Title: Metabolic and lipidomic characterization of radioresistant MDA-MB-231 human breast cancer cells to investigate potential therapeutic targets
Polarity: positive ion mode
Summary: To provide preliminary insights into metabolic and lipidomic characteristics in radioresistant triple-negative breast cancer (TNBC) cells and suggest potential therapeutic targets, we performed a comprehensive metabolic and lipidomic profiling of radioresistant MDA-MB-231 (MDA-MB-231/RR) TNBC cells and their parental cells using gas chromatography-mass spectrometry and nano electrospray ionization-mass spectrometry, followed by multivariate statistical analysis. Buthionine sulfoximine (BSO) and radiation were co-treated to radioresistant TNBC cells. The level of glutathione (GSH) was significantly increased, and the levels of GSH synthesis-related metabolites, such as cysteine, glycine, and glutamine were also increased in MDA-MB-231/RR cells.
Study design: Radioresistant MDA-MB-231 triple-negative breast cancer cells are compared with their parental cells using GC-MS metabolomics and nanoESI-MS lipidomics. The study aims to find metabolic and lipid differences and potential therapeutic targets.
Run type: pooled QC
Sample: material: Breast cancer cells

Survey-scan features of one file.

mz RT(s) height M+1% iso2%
735.5 6 1.9e4 - -
746.1 6 1.8e4 - -
957.3 6 1.7e4 - -
1037.0 6 1.6e4 - -
1040.7 6 1.6e4 - -
564.8 6 1.4e4 - -
842.8 6 1.3e4 - -
480.6 6 1.3e4 - -
531.6 6 1.3e4 - -
1097.1 6 1.3e4 - -
946.2 6 1.3e4 - -
1069.0 6 1.3e4 - -
575.4 6 1.2e4 - -
576.7 6 2.3e4 - -
706.6 6 2.0e4 69 -
1169.4 6 1.7e4 - -
812.6 6 1.7e4 - -
792.7 6 1.5e4 60 -
671.3 6 1.5e4 - -
821.6 6 1.5e4 - -
1029.5 6 1.3e4 - -
836.3 6 1.3e4 - -
623.5 6 1.3e4 - -
840.6 6 1.2e4 - -
1085.0 6 1.2e4 - -
904.0 6 1.1e4 - -
827.3 6 1.1e4 - -
718.4 6 2.2e4 69 -
910.7 6 1.7e4 - -
1056.6 6 1.5e4 - -
826.6 6 1.1e4 - -
655.4 6 1.1e4 - -
762.6 6 2.4e4 - -
774.9 6 2.2e4 - -
625.1 6 2.2e4 - -
687.8 6 2.0e4 - -
611.9 6 1.9e4 - -
607.3 6 1.9e4 - -
612.1 6 1.8e4 - -
777.4 6 1.7e4 - -
